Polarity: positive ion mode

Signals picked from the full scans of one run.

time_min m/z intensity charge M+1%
18.10 293.850 7.1e1 - -
18.10 185.958 3.0e1 - -
18.10 131.967 2.3e1 - -
18.10 131.931 2.1e1 - -
18.10 301.849 1.8e1 - -
18.10 388.805 1.5e1 - -
18.11 415.758 2.1e1 - -
18.11 236.950 2.1e1 - -
18.11 490.740 1.8e1 - -
18.11 507.734 1.2e1 - -
18.12 385.817 3.5e1 - -
18.13 242.884 1.2e1 - -
18.14 275.891 3.1e1 - -
18.14 117.960 1.5e1 - -
18.16 144.982 1.8e1 - -
18.16 169.981 1.6e1 - -
18.16 174.447 1.2e1 - -
18.17 142.962 5.5e1 - -
18.17 155.988 1.2e1 - -
18.18 225.897 1.2e1 - -
18.19 338.844 5.2e1 - -
18.19 210.927 2.8e1 - -
18.20 186.959 6.4e1 - -
18.20 234.946 4.9e1 - -
18.20 115.970 3.5e1 - -
18.20 126.964 1.8e1 - -
18.21 363.790 2.7e1 - -
18.21 145.962 2.1e1 - -
18.21 259.885 2.0e1 - -
18.21 236.942 1.8e1 - -
18.21 125.966 1.5e1 - -
18.23 241.884 2.3e1 - -
18.23 149.952 2.1e1 - -
18.24 105.963 1.3e1 - -
18.26 414.747 3.0e1 - -
18.27 310.858 3.0e1 - -
18.27 156.970 1.5e1 - -
18.28 145.935 4.8e1 - -
18.28 234.948 3.6e1 - -
18.28 275.895 2.2e1 - -
18.30 139.964 4.8e1 - -
18.30 263.860 2.5e1 - -
18.30 131.926 1.3e1 - -
18.31 186.956 5.9e1 - -
18.32 100.509 1.3e1 - -
18.32 338.841 4.2e1 - -
18.32 114.968 3.0e1 - -
18.34 115.972 2.4e1 - -
18.34 135.947 2.2e1 - -
18.35 143.959 3.9e1 - -
18.35 145.932 3.9e1 - -
18.35 210.928 1.6e1 - -
18.36 258.885 7.0e1 - -
18.36 195.919 1.4e1 - -
18.37 118.945 3.9e1 - -
18.37 146.940 2.1e1 - -
18.37 363.793 1.5e1 - -
18.38 100.932 1.6e1 - -
18.39 153.941 1.3e1 - -
18.40 139.965 4.1e1 - -
18.41 111.969 1.9e1 - -
18.42 112.959 2.0e1 - -
18.42 276.893 1.4e1 - -
18.43 115.966 2.1e1 - -
18.45 114.969 3.2e1 - -
18.46 107.948 1.5e1 - -
18.46 287.886 1.1e1 - -
18.49 117.938 3.3e1 - -
18.50 310.847 1.4e1 - -
18.52 139.962 3.2e1 - -
18.53 142.960 3.2e1 - -
18.54 142.962 3.6e1 - -
18.54 154.983 2.0e1 - -
18.55 100.930 2.1e1 - -
18.56 193.925 2.8e1 - -
18.56 263.867 2.5e1 - -
18.57 145.955 2.1e1 - -
18.58 414.742 1.5e1 - -
18.60 143.959 3.5e1 - -
18.60 146.937 2.6e1 - -
18.60 145.928 3.9e1 - -
18.61 139.969 3.0e1 - -
18.62 142.963 3.4e1 - -
18.63 303.884 1.2e1 - -
18.63 154.973 1.1e1 - -
18.65 145.934 3.9e1 - -
18.65 186.959 3.3e1 - -
18.65 182.962 1.3e1 - -
18.69 159.962 2.2e1 - -
18.70 130.969 4.8e1 - -
18.71 118.942 5.9e1 - -
18.71 338.842 1.5e1 - -
18.71 112.957 1.2e1 - -
18.71 235.871 1.3e1 - -
18.72 139.964 3.5e1 - -
18.74 414.736 1.2e1 - -
18.76 143.960 4.9e1 - -
18.76 142.960 3.0e1 - -
18.78 146.940 2.0e1 - -
18.78 156.970 1.1e1 - -
